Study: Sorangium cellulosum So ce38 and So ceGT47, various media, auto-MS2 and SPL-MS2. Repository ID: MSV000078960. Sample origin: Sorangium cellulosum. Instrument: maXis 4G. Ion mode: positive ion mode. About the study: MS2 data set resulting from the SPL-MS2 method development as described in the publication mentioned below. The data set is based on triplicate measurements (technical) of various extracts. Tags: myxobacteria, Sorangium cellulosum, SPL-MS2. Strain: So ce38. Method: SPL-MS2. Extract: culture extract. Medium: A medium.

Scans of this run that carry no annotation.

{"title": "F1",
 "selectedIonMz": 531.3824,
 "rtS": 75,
 "peaks": [[152.0574,20.2],[153.0631,3.4],[266.0893,100.0],[267.0904,12.1]]}

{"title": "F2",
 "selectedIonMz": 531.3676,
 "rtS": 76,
 "peaks": [[152.0572,24.8],[266.0886,100.0],[267.0903,16.3]]}

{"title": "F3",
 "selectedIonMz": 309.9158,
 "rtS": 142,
 "peaks": [[163.0517,10.8],[173.1286,8.9],[177.0660,3.8],[177.1029,12.4],[187.1082,5.8],[201.1254,7.9],[204.1350,14.4],[205.0975,100.0],[206.1007,18.0],[222.7894,4.5]]}

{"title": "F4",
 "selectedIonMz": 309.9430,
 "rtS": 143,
 "peaks": [[163.0513,5.7],[173.1274,5.8],[177.0655,5.9],[177.1027,10.1],[185.1631,2.5],[187.1093,3.9],[204.1336,7.5],[205.0977,100.0],[206.1005,13.4],[254.1853,2.5]]}

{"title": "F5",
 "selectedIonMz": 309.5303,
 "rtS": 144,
 "peaks": [[163.0501,5.4],[173.1279,7.6],[177.1023,8.1],[187.1082,4.4],[204.1353,9.3],[205.0976,100.0],[206.1003,12.2]]}

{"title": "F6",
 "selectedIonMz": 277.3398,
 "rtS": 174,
 "peaks": [[208.1463,2.7],[209.1287,2.3],[213.1238,100.0],[214.1270,9.6],[215.1269,2.2],[226.1555,7.2],[254.1489,10.4]]}

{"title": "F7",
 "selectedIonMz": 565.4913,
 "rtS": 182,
 "peaks": [[200.1035,45.1],[216.0976,31.9],[217.0825,17.6],[233.1649,87.3],[234.1092,32.8],[261.1602,100.0],[287.1348,20.6],[288.1194,28.4],[305.1455,25.4],[332.1958,27.4]]}

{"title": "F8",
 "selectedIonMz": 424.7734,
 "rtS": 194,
 "peaks": [[185.1663,8.9],[213.1238,100.0],[214.1269,13.6],[263.1419,5.1],[310.6805,7.4],[315.6973,5.7],[335.1989,8.1],[361.1711,4.2],[408.8617,4.7],[420.9283,4.2]]}

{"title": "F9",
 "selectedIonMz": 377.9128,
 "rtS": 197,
 "peaks": [[172.0878,2.5],[198.0664,6.8],[200.0819,5.3],[213.1222,4.1],[216.0768,3.7],[240.1340,2.3],[243.0879,100.0],[244.0902,22.0],[341.1264,2.4],[359.1334,8.1]]}

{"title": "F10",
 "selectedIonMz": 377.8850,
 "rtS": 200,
 "peaks": [[172.0880,3.3],[198.0672,5.9],[200.0819,4.7],[216.0774,3.6],[243.0881,100.0],[244.0907,16.4],[265.1187,3.6],[297.1567,2.8],[359.1330,9.5],[360.1377,3.1]]}

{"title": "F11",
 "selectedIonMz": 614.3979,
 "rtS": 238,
 "peaks": [[213.1601,65.9],[258.1090,81.0],[259.0929,68.1],[276.1188,53.0],[313.1510,94.2],[329.1819,57.7],[410.2389,56.0],[412.2182,58.5],[428.2486,100.0],[541.3320,68.0]]}

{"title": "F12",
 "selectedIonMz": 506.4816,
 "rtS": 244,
 "peaks": [[161.0918,5.7],[171.1131,13.4],[219.1495,92.2],[220.1538,17.7],[247.1440,100.0],[248.1487,15.4],[260.1613,18.3],[318.1819,4.9],[346.2118,25.4],[347.2146,6.0]]}

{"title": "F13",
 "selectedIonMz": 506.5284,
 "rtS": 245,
 "peaks": [[171.1132,13.4],[219.1499,79.9],[220.1523,12.6],[247.1445,100.0],[248.1478,22.4],[260.1607,16.2],[318.1830,6.7],[346.2119,26.0],[426.2708,11.2],[426.7721,11.1]]}

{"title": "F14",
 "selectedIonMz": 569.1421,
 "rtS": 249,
 "peaks": [[199.1081,12.5],[227.1029,24.5],[257.1248,33.5],[356.1449,41.1],[385.1826,12.6],[455.2118,24.0],[467.7345,22.2],[476.7404,100.0],[477.2415,44.2],[477.7414,14.9]]}

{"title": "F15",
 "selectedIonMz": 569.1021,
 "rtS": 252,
 "peaks": [[199.1090,15.1],[227.1031,17.1],[257.1251,24.4],[356.1454,44.4],[385.1819,13.6],[455.2117,22.9],[467.7362,15.4],[476.7396,100.0],[477.2412,60.3],[477.7439,14.4]]}

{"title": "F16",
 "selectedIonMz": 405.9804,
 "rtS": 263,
 "peaks": [[171.1131,5.9],[187.1084,11.6],[213.1236,100.0],[214.1281,10.7],[240.1339,8.4],[242.1861,13.9],[254.1502,5.9],[258.1455,6.6],[311.2073,9.6],[341.2170,12.5]]}

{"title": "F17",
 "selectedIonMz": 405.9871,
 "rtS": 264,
 "peaks": [[159.1127,7.4],[171.1140,6.2],[187.1087,6.6],[213.1242,100.0],[214.1268,12.7],[240.1340,11.4],[242.1868,13.3],[254.1496,8.0],[311.2060,6.9],[341.2175,15.9]]}

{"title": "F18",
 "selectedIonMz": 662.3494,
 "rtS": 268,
 "peaks": [[242.1141,13.7],[313.1498,9.1],[331.1608,100.0],[332.1638,17.5],[333.1637,4.8],[375.2027,6.1],[431.7262,4.8],[478.2286,22.0],[479.2305,7.7],[662.3481,7.8]]}

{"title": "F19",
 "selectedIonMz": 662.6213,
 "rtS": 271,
 "peaks": [[185.1301,5.0],[234.1090,4.8],[242.1143,6.0],[313.1495,7.4],[331.1617,100.0],[332.1638,18.3],[332.1971,3.9],[478.2283,20.0],[479.2311,6.2],[613.3900,4.2]]}

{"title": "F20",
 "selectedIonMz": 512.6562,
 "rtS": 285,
 "peaks": [[185.1282,4.8],[199.1807,35.0],[215.1388,7.9],[227.1758,90.5],[228.1788,15.6],[284.1964,5.3],[298.2124,100.0],[299.2158,24.2],[369.2867,11.8],[397.2791,8.2]]}

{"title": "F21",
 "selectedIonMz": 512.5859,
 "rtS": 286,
 "peaks": [[199.1807,33.8],[200.1846,4.2],[215.1398,5.9],[227.1759,79.1],[228.1787,11.4],[284.1964,5.8],[298.2126,100.0],[299.2152,15.9],[369.2858,9.4],[397.2814,7.6]]}

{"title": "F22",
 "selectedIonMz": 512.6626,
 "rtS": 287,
 "peaks": [[199.1805,40.6],[200.1852,5.6],[215.1392,9.4],[227.1760,83.8],[228.1789,12.2],[284.1978,6.3],[298.2124,100.0],[299.2154,20.7],[369.2847,12.3],[397.2814,7.3]]}

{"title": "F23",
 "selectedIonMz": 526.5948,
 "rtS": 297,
 "peaks": [[191.1181,21.7],[199.1079,30.3],[227.1033,86.4],[277.1177,27.8],[347.1917,41.9],[374.1709,82.6],[375.1732,20.6],[417.2234,100.0],[417.7250,41.3],[487.2533,27.6]]}

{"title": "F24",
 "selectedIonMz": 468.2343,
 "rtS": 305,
 "peaks": [[205.0972,27.0],[206.1006,5.6],[207.0802,42.6],[233.1649,100.0],[234.1674,23.7],[261.1592,28.4],[262.1649,7.6],[309.1262,7.8],[318.1793,10.5],[354.1473,25.8]]}

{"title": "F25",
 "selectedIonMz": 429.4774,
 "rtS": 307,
 "peaks": [[185.1040,22.5],[212.1425,15.3],[213.1239,45.1],[217.1336,56.3],[237.1356,23.4],[245.1295,28.8],[254.1623,100.0],[369.2219,30.8],[401.2271,27.0],[408.7293,13.1]]}

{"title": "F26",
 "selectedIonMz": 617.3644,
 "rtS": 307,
 "peaks": [[219.1495,24.4],[233.1292,11.9],[247.1442,45.2],[258.1452,100.0],[259.1482,18.0],[261.1226,10.7],[360.2261,8.7],[368.1625,7.3],[371.2268,15.6],[465.2100,12.8]]}

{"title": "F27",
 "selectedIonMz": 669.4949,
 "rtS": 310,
 "peaks": [[205.0977,10.4],[227.1032,50.2],[276.1349,11.3],[277.1177,17.5],[295.1288,10.8],[392.1804,100.0],[393.1832,26.0],[394.1896,12.0],[429.2377,10.7],[463.2186,12.7]]}

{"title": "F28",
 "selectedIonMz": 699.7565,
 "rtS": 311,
 "peaks": [[356.1454,19.1],[429.2388,17.7],[467.7360,16.5],[536.2742,100.0],[536.7751,53.1],[607.2949,93.4],[607.7947,61.7],[608.2979,29.7],[609.8080,36.0],[610.3110,20.8]]}

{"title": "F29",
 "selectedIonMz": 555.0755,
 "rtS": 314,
 "peaks": [[177.1026,37.4],[199.1087,23.7],[205.0969,60.6],[227.1029,74.9],[242.1868,21.1],[298.1391,19.1],[347.1917,41.9],[374.1700,43.9],[417.2216,100.0],[417.7242,51.6]]}

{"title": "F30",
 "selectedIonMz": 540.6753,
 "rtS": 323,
 "peaks": [[185.1653,24.5],[199.1803,10.7],[213.1602,100.0],[214.1630,15.1],[227.1759,35.4],[229.1551,24.1],[312.2282,83.0],[313.2306,18.5],[326.2436,29.4],[425.3115,12.0]]}

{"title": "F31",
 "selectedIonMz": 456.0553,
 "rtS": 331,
 "peaks": [[199.1806,100.0],[200.1836,16.9],[213.1600,6.0],[227.1752,99.2],[228.1805,15.7],[229.1547,40.2],[230.1577,4.8],[231.1697,17.9],[326.2451,5.0],[340.2590,5.0]]}

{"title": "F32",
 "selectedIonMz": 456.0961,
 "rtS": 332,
 "peaks": [[185.1647,5.6],[199.1807,84.4],[200.1835,10.8],[213.1600,3.8],[227.1756,100.0],[228.1799,14.3],[229.1549,28.2],[229.1774,3.5],[230.1585,4.4],[231.1706,18.7]]}

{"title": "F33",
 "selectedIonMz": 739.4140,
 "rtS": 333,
 "peaks": [[227.1761,43.1],[257.1253,27.0],[299.1711,45.6],[341.2161,94.7],[356.1454,41.7],[412.2547,100.0],[455.2128,37.5],[476.7384,45.7],[525.3403,32.8],[739.4072,48.1]]}

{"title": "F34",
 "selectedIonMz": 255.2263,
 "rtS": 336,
 "peaks": [[171.0805,6.7],[181.0649,26.0],[199.0758,100.0],[200.0789,15.1],[209.0612,8.4],[210.0673,4.9],[227.0709,83.9],[228.0741,14.3],[237.0551,42.6],[238.0582,6.5]]}

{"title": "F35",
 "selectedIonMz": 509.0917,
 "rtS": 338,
 "peaks": [[201.1251,8.1],[201.1397,8.9],[219.1136,6.0],[229.1313,13.9],[247.1094,6.5],[255.0655,100.0],[256.0684,13.6],[257.1297,15.1],[265.1180,8.2],[344.1600,8.1]]}

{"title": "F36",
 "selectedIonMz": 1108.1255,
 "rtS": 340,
 "peaks": [[295.1017,10.9],[421.3455,56.8],[422.3489,21.6],[439.3561,100.0],[440.3585,34.5],[457.3659,41.4],[458.3694,13.0],[571.3983,8.2],[597.3767,10.1],[615.3860,8.3]]}

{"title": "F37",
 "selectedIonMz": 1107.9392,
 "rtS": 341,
 "peaks": [[295.1049,9.2],[421.3459,41.1],[422.3478,21.9],[439.3568,100.0],[440.3591,39.2],[457.3668,35.9],[458.3703,9.1],[571.4005,9.2],[615.3875,10.8],[813.4636,9.9]]}

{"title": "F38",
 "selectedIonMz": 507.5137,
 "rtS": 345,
 "peaks": [[217.1340,64.2],[218.1376,8.3],[245.1288,100.0],[246.1321,22.8],[263.1390,28.3],[360.1926,20.9],[392.1960,19.3],[393.1965,6.6],[410.2048,5.1],[489.2426,4.4]]}

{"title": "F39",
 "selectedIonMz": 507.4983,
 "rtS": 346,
 "peaks": [[217.1335,70.3],[218.1366,18.7],[245.1284,100.0],[246.1315,16.1],[263.1402,27.0],[264.1419,7.7],[360.1913,32.9],[361.1953,6.9],[392.1963,27.9],[393.2012,5.7]]}

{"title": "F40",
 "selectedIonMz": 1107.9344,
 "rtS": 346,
 "peaks": [[321.0810,12.4],[339.0910,10.5],[421.3455,63.1],[422.3486,20.2],[423.3592,10.9],[439.3563,100.0],[440.3588,35.5],[457.3654,24.3],[571.3975,10.6],[615.3869,13.9]]}

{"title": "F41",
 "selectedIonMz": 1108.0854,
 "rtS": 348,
 "peaks": [[381.3138,9.3],[421.3455,63.9],[422.3484,25.9],[423.3592,10.2],[439.3562,100.0],[440.3592,38.8],[457.3659,25.7],[571.3979,10.2],[597.3780,11.3],[615.3879,11.5]]}

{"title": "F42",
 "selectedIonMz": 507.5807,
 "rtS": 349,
 "peaks": [[217.1336,71.0],[218.1370,11.8],[245.1288,100.0],[246.1320,20.7],[263.1392,27.0],[264.1424,5.9],[360.1900,21.6],[392.1962,18.4],[393.1973,5.6],[410.2068,5.1]]}

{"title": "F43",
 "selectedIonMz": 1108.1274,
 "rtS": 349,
 "peaks": [[163.0596,10.1],[421.3457,69.6],[422.3488,28.8],[423.3603,14.2],[439.3563,100.0],[440.3591,42.3],[457.3665,25.2],[571.3976,12.6],[589.4077,11.1],[615.3900,13.9]]}

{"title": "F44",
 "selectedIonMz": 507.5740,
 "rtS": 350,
 "peaks": [[217.1337,82.3],[218.1368,12.6],[245.1287,100.0],[246.1334,17.4],[263.1394,37.0],[264.1423,6.0],[360.1909,24.8],[392.1958,22.8],[393.1982,9.5],[502.2175,4.5]]}

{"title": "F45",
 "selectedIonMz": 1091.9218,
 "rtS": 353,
 "peaks": [[421.3458,61.8],[422.3472,18.7],[423.3608,14.0],[439.3563,100.0],[440.3606,40.6],[457.3659,27.9],[506.8876,16.9],[571.3943,13.4],[597.3794,15.1],[763.0397,13.5]]}

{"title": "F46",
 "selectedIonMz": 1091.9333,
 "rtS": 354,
 "peaks": [[421.3463,50.7],[422.3490,22.0],[439.3559,100.0],[440.3589,32.5],[457.3660,18.4],[506.2210,17.0],[506.5561,17.5],[506.8881,25.1],[507.2232,18.0],[507.5524,14.8]]}

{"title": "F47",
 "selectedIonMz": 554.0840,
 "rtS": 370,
 "peaks": [[221.1291,59.0],[227.1144,100.0],[231.1137,37.7],[243.1342,40.6],[249.1243,45.5],[356.1550,45.4],[506.2211,76.4],[506.5550,68.6],[506.8865,62.7],[507.2206,39.1]]}

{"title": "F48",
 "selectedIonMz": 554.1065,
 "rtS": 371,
 "peaks": [[215.1394,33.9],[221.1290,90.9],[227.1140,100.0],[231.1133,35.3],[243.1337,37.1],[249.1234,62.1],[267.1087,25.9],[356.1559,49.1],[390.2017,28.4],[469.2374,26.9]]}

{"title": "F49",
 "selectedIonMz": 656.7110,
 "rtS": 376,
 "peaks": [[215.1391,40.4],[221.1289,36.5],[231.1133,71.5],[243.1342,68.4],[249.1238,74.6],[277.1180,68.6],[295.1290,25.9],[344.1957,100.0],[362.2065,24.9],[491.2484,34.2]]}

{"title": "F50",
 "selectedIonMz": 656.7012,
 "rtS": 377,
 "peaks": [[215.1389,42.5],[221.1293,46.5],[231.1131,79.7],[243.1338,80.9],[249.1243,69.8],[277.1181,74.2],[295.1295,31.5],[344.1961,100.0],[408.2116,29.6],[491.2482,53.2]]}

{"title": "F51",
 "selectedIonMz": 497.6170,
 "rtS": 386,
 "peaks": [[219.2114,66.1],[229.1808,41.0],[237.2215,100.0],[238.2245,14.3],[241.1802,14.1],[243.1966,15.2],[255.2312,35.5],[311.2582,47.3],[312.2638,16.5],[329.2684,66.7]]}

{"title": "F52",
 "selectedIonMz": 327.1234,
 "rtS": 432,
 "peaks": [[180.9898,4.9],[208.9857,6.6],[209.9915,9.6],[234.9989,6.5],[237.0167,5.3],[291.0616,100.0],[292.0649,18.6],[293.0590,5.0],[309.0724,26.2],[310.0775,4.4]]}

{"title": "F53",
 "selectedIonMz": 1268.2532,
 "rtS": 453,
 "peaks": [[253.1087,10.1],[271.1176,48.7],[289.1287,15.1],[307.1379,23.5],[321.1542,100.0],[321.1910,23.7],[322.1568,18.4],[322.1929,9.6],[431.1899,13.2],[467.2126,15.7]]}

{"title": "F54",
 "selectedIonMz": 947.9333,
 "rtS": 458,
 "peaks": [[239.0913,17.0],[253.1073,33.8],[257.1024,18.7],[271.1178,94.3],[272.1191,16.8],[289.1277,34.3],[307.1378,30.9],[321.1536,100.0],[321.1915,39.9],[322.1572,18.9]]}

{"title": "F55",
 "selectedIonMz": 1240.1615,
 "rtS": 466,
 "peaks": [[253.1074,12.2],[271.1180,39.1],[289.1281,11.7],[307.1387,25.5],[321.1548,100.0],[321.1904,30.0],[322.1578,14.3],[431.1898,12.2],[439.1800,22.7],[467.2109,13.0]]}

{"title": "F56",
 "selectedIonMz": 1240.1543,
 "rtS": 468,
 "peaks": [[253.1072,11.8],[271.1178,45.0],[289.1277,13.4],[307.1385,26.0],[321.1548,100.0],[321.1903,30.0],[322.1577,15.7],[431.1900,13.0],[439.1803,22.5],[467.2110,14.4]]}

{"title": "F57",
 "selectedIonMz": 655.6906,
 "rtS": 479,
 "peaks": [[171.1384,72.0],[189.1490,25.2],[209.0807,20.4],[239.0920,26.8],[253.1076,55.7],[257.1013,43.9],[271.1178,100.0],[281.1744,23.7],[289.1273,26.8],[307.1389,33.1]]}

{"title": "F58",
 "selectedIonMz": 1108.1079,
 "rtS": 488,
 "peaks": [[161.1175,9.9],[253.1075,19.8],[271.1179,61.2],[289.1284,21.1],[307.1384,29.0],[321.1543,100.0],[321.1904,29.6],[322.1578,16.0],[431.1898,11.7],[467.2112,10.2]]}

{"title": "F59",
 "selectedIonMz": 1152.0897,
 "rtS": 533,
 "peaks": [[171.1387,27.1],[189.1501,30.1],[253.1065,43.2],[271.1168,94.4],[287.1137,28.7],[289.1270,45.8],[307.1390,62.0],[321.1541,92.6],[337.1490,100.0],[349.2218,59.9]]}

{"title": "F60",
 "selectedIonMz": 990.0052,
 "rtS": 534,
 "peaks": [[171.1383,29.7],[253.1082,15.2],[271.1171,33.7],[307.1393,14.4],[321.1539,100.0],[322.1575,15.3],[349.2220,54.7],[431.1895,18.6],[439.1801,44.2],[467.2109,19.7]]}

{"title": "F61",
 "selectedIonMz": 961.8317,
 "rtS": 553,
 "peaks": [[203.1797,10.6],[217.1949,8.7],[321.0805,9.4],[405.3506,13.5],[423.3610,100.0],[424.3645,39.1],[441.3716,93.7],[442.3748,33.6],[599.3923,19.6],[600.3963,10.6]]}

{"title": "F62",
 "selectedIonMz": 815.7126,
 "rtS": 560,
 "peaks": [[171.1378,43.2],[239.0926,18.7],[253.1073,39.4],[271.1178,90.7],[289.1272,31.1],[307.1382,49.7],[321.1545,100.0],[322.1572,26.9],[349.2212,44.8],[431.1889,20.9]]}

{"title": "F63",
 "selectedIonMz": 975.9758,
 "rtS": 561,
 "peaks": [[171.1387,48.1],[189.1481,30.3],[253.1071,27.3],[271.1174,70.2],[281.1741,23.3],[289.1280,22.7],[307.1378,58.7],[321.1540,100.0],[322.1567,18.9],[349.2219,28.4]]}

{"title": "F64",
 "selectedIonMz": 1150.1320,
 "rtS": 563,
 "peaks": [[171.1384,17.2],[189.1489,12.0],[271.1173,22.4],[281.1740,6.9],[289.1280,5.8],[303.1445,5.7],[321.1547,100.0],[322.1577,16.8],[349.2220,33.6],[350.2252,6.4]]}

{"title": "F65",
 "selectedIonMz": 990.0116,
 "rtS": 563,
 "peaks": [[171.1385,27.3],[172.1416,7.6],[189.1499,15.0],[271.1178,24.0],[281.1743,11.6],[303.1418,8.5],[321.1538,100.0],[322.1578,16.4],[349.2213,27.7],[350.2239,8.4]]}

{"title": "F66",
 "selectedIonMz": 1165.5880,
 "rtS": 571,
 "peaks": [[171.1376,34.3],[189.1486,16.3],[271.1174,15.3],[321.1543,100.0],[322.1566,16.5],[337.1481,51.8],[349.2214,37.6],[943.5257,65.6],[944.5300,24.5],[1165.5830,14.4]]}

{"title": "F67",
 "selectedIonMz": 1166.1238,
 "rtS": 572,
 "peaks": [[171.1382,31.9],[189.1485,17.3],[271.1177,21.5],[281.1743,9.8],[321.1539,100.0],[322.1572,11.8],[337.1488,32.7],[338.1508,8.7],[349.2219,24.6],[943.5231,8.5]]}

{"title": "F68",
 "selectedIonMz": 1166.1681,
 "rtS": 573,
 "peaks": [[161.0807,8.3],[171.1381,29.7],[189.1483,18.3],[271.1176,20.0],[321.1539,100.0],[322.1578,13.0],[337.1495,37.8],[338.1511,8.9],[349.2212,25.6],[497.2203,6.6]]}

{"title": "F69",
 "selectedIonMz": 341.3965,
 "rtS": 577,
 "peaks": [[158.0608,9.9],[182.0969,9.1],[196.1120,8.2],[200.0713,23.1],[202.0865,8.1],[217.0971,9.8],[268.2061,15.1],[282.1841,8.5],[324.1958,100.0],[325.1993,29.2]]}

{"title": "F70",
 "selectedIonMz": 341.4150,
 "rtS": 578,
 "peaks": [[156.0812,7.5],[158.0607,13.6],[196.1122,12.4],[200.0706,16.8],[201.0751,6.3],[217.0979,12.2],[268.2055,17.3],[282.1851,10.2],[324.1954,100.0],[325.1988,21.5]]}

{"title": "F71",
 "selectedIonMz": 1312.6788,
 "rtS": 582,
 "peaks": [[253.1087,14.5],[271.1169,27.5],[289.1269,13.7],[321.1539,100.0],[322.1571,17.9],[349.2225,15.7],[423.3628,16.3],[431.1873,15.4],[441.3701,14.3],[467.2104,14.0]]}

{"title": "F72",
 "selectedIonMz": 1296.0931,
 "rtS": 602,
 "peaks": [[199.1697,30.1],[217.1797,33.0],[253.1062,21.6],[271.1176,54.0],[272.1205,15.6],[289.1285,18.5],[307.1391,26.9],[321.1537,100.0],[377.2527,30.7],[439.1796,38.9]]}

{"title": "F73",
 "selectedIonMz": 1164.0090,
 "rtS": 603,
 "peaks": [[199.1694,52.3],[217.1804,44.4],[253.1070,13.9],[271.1172,47.0],[272.1200,10.9],[289.1279,20.1],[307.1390,32.3],[321.1543,100.0],[322.1573,17.0],[377.2522,22.1]]}

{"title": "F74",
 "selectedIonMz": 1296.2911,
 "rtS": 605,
 "peaks": [[199.1700,19.8],[217.1799,24.5],[253.1074,12.1],[257.1019,12.6],[271.1172,26.6],[307.1382,27.3],[321.1537,100.0],[322.1576,14.8],[377.2526,27.9],[439.1802,18.1]]}

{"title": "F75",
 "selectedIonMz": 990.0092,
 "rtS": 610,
 "peaks": [[171.1384,38.0],[172.1418,8.0],[189.1490,15.9],[271.1176,31.8],[289.1290,7.1],[321.1542,100.0],[322.1583,15.8],[349.2215,26.2],[350.2258,7.9],[941.5080,7.7]]}

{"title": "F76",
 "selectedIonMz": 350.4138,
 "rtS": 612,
 "peaks": [[147.1173,9.7],[156.1033,7.0],[175.1483,28.6],[203.1443,29.6],[204.1463,9.3],[221.1539,100.0],[222.1578,16.3]]}

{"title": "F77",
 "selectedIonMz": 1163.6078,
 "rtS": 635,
 "peaks": [[199.1689,45.8],[217.1794,51.8],[253.1072,14.1],[271.1172,48.0],[289.1284,14.5],[307.1384,22.7],[321.1535,100.0],[322.1557,19.3],[377.2525,15.8],[431.1882,16.9]]}

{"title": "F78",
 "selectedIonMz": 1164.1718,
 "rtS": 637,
 "peaks": [[199.1695,42.6],[217.1798,37.0],[253.1070,17.3],[271.1174,38.2],[289.1283,19.9],[303.1429,9.9],[307.1381,21.9],[321.1542,100.0],[322.1566,17.5],[377.2522,21.9]]}

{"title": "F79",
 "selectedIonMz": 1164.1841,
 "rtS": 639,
 "peaks": [[199.1692,43.4],[200.1730,16.9],[217.1795,35.1],[253.1084,19.1],[271.1175,52.7],[289.1277,18.4],[307.1386,29.1],[321.1534,100.0],[377.2505,20.1],[431.1905,15.9]]}

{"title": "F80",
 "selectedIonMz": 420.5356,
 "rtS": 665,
 "peaks": [[175.1483,14.1],[177.1289,4.4],[285.2210,4.6],[303.2317,100.0],[304.2356,22.4],[320.2592,8.6]]}

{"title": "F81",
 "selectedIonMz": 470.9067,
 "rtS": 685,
 "peaks": [[283.1686,91.1],[341.2074,100.0],[342.2175,71.1]]}

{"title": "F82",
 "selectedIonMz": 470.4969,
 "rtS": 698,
 "peaks": [[299.1618,21.0],[301.2155,18.3],[316.1981,15.3],[319.2280,20.1],[341.2083,100.0],[342.2170,32.9]]}

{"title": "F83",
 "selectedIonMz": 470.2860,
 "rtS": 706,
 "peaks": [[284.1581,7.3],[341.2076,12.4],[342.2099,6.7],[468.2682,11.0],[470.2858,100.0]]}

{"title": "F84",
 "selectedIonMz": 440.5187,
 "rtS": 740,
 "peaks": [[289.2166,29.0],[311.1965,100.0]]}

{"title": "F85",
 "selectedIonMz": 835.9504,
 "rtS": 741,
 "peaks": [[147.1179,3.2],[156.1016,4.6],[175.1481,3.4],[229.1944,3.0],[249.1837,2.9],[263.2013,2.9],[289.2161,100.0],[290.2198,23.3],[418.2937,32.5],[419.2976,10.4]]}

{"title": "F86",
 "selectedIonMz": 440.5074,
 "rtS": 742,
 "peaks": [[311.1970,42.6],[418.2941,100.0],[419.2964,35.6]]}

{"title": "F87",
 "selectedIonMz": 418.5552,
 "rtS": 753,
 "peaks": [[147.1180,23.0],[156.1021,9.6],[175.1474,7.7],[201.1638,10.1],[215.1798,6.8],[219.1349,5.8],[247.1725,8.6],[289.2163,100.0],[290.2196,17.9],[303.2321,5.7]]}

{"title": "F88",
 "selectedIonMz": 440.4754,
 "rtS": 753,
 "peaks": [[311.1987,100.0],[312.2012,27.8]]}

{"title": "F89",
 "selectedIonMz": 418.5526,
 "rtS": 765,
 "peaks": [[156.1018,10.5],[161.1329,8.8],[173.1334,4.6],[195.1386,9.0],[201.1624,5.6],[203.1431,5.6],[215.1792,9.3],[271.2063,5.7],[289.2166,100.0],[290.2203,21.3]]}

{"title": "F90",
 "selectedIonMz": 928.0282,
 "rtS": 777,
 "peaks": [[303.2315,56.0],[306.2431,26.7],[317.2462,43.1],[318.2486,21.3],[335.2573,100.0],[336.2611,28.9],[432.3098,20.0],[464.3364,64.5],[465.3401,27.1],[486.3179,21.0]]}

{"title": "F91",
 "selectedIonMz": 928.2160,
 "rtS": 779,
 "peaks": [[303.2312,49.5],[304.2310,16.6],[306.2436,24.0],[317.2480,49.3],[335.2575,95.4],[336.2619,33.7],[432.3098,17.7],[446.3244,32.9],[464.3374,100.0],[465.3393,26.0]]}

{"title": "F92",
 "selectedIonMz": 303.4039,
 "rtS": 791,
 "peaks": [[147.1174,59.6],[173.1314,69.1],[175.1482,100.0],[185.1314,59.6],[187.1494,40.5],[189.1663,41.3]]}

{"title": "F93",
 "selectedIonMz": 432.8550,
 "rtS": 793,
 "peaks": [[147.1176,4.3],[156.1029,4.8],[173.1331,2.8],[175.1486,12.9],[189.1640,2.6],[195.1381,2.2],[285.2216,3.5],[303.2325,100.0],[304.2356,21.1],[305.2378,2.1]]}

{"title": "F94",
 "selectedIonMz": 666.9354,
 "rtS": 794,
 "peaks": [[303.2315,100.0],[304.2357,27.1],[341.1775,7.1],[359.1911,7.6],[451.2830,18.6],[451.7835,10.4],[452.2867,6.3],[470.2578,19.7],[471.2592,9.2],[599.3334,15.5]]}

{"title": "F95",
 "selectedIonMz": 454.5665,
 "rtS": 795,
 "peaks": [[284.1599,2.5],[303.2323,6.7],[325.2133,20.2],[326.2185,4.7],[340.2250,2.2],[432.3109,100.0],[433.3143,29.5],[434.3145,6.9],[449.3350,2.9]]}

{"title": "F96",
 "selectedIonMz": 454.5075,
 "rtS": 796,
 "peaks": [[284.1642,5.3],[303.2325,12.6],[304.2372,3.6],[325.2141,27.4],[326.2164,10.4],[432.3105,100.0],[433.3133,26.1],[434.3159,3.9],[449.3358,5.4],[451.2876,3.6]]}

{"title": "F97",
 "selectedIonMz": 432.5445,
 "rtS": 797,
 "peaks": [[147.1174,4.3],[156.1034,5.9],[173.1329,2.3],[175.1482,9.4],[177.1298,2.6],[189.1640,2.9],[195.1378,3.1],[263.1992,2.7],[303.2316,100.0],[304.2345,21.4]]}

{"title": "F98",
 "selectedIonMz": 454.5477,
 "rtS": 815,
 "peaks": [[303.2343,16.3],[325.2129,27.6],[432.3104,100.0],[433.3154,35.4]]}

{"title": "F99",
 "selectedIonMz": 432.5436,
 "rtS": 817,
 "peaks": [[147.1194,5.6],[156.1028,5.1],[163.1138,4.7],[175.1486,27.5],[176.1521,4.7],[229.1953,4.6],[303.2320,100.0],[304.2349,27.1]]}

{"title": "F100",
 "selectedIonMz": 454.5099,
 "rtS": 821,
 "peaks": [[325.2137,100.0],[326.2184,47.8]]}

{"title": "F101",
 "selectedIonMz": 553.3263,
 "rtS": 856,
 "peaks": [[535.3162,9.6],[536.3217,4.7],[553.3275,100.0]]}

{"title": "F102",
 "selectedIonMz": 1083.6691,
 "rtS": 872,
 "peaks": [[283.1693,3.1],[307.1621,2.2],[491.3251,14.0],[492.3298,4.9],[509.3392,6.0],[510.3422,3.6],[535.3146,7.5],[553.3279,100.0],[554.3307,42.5],[555.3344,9.8]]}

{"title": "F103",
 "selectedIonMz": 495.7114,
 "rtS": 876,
 "peaks": [[169.1020,65.9],[195.1169,69.3],[209.1321,100.0],[221.1335,67.4],[231.1174,57.5],[233.1329,89.3],[235.1480,94.6],[245.1321,64.4],[247.1492,66.3],[259.1471,64.0]]}

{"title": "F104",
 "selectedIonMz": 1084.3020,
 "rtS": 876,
 "peaks": [[491.3273,12.7],[492.3301,4.9],[509.3366,3.4],[535.3160,7.7],[536.3206,3.3],[553.3281,100.0],[554.3310,42.1],[555.3340,8.5]]}

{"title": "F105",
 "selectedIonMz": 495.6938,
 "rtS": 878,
 "peaks": [[195.1173,68.3],[209.1327,58.7],[221.1319,77.6],[233.1325,71.5],[235.1477,100.0],[247.1482,99.0],[249.1642,61.9],[273.1640,59.1],[301.1938,60.8],[381.2563,64.4]]}

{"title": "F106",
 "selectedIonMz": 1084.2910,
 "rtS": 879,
 "peaks": [[491.3269,12.2],[492.3302,4.2],[509.3385,4.4],[510.3425,2.9],[535.3163,8.4],[536.3196,2.9],[553.3279,100.0],[554.3311,39.7],[555.3331,8.0]]}

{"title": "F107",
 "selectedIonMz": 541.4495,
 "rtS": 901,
 "peaks": [[337.2655,2.3],[541.4498,100.0]]}

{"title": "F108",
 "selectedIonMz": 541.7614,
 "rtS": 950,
 "peaks": [[200.1315,30.9],[336.2543,10.4],[337.2635,100.0],[338.2653,33.1],[349.2610,19.0],[468.4915,13.5]]}

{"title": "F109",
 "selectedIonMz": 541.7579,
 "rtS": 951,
 "peaks": [[199.1240,10.2],[200.1311,8.7],[337.2635,100.0],[338.2650,31.3],[349.2640,21.1],[353.2657,8.7]]}

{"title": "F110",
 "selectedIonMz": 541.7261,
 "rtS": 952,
 "peaks": [[199.1195,4.7],[200.1321,18.3],[313.2749,6.4],[331.2858,5.9],[336.2563,5.5],[337.2636,100.0],[338.2664,33.2],[339.2668,5.0],[349.2632,7.7],[450.0688,5.0]]}

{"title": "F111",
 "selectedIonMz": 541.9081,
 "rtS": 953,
 "peaks": [[200.1311,8.5],[205.1966,5.1],[281.2019,3.9],[313.2733,6.6],[331.2859,9.1],[337.2633,100.0],[338.2664,28.2],[339.2717,4.0],[353.2659,7.4],[515.4050,4.9]]}

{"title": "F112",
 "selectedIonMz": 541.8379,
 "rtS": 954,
 "peaks": [[200.1311,9.6],[313.2733,5.6],[337.2634,100.0],[338.2667,25.3],[339.2722,3.0],[353.2641,3.9],[524.8857,3.2],[525.3793,3.6]]}

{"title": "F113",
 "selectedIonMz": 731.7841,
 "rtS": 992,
 "peaks": [[304.3000,29.6],[362.3053,22.1],[559.5068,45.4],[570.5223,42.3],[571.5278,37.7],[587.5237,21.4],[588.5325,100.0],[589.5369,53.9],[591.4943,31.7],[660.5319,21.3]]}

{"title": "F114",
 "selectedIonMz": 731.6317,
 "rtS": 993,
 "peaks": [[304.2994,39.1],[362.3040,20.9],[552.5114,23.6],[559.5071,46.0],[560.5120,16.5],[561.5219,26.5],[570.5217,52.9],[571.5264,22.1],[588.5328,100.0],[589.5355,35.9]]}

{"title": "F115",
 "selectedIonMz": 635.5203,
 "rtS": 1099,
 "peaks": [[269.2842,14.5],[383.2502,3.5],[593.4853,11.8],[622.5145,10.1],[635.5204,100.0]]}

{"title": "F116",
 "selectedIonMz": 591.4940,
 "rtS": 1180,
 "peaks": [[591.4946,100.0]]}

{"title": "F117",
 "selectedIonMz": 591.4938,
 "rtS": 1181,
 "peaks": [[591.4938,100.0]]}

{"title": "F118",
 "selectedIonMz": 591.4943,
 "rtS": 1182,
 "peaks": [[591.4933,100.0]]}
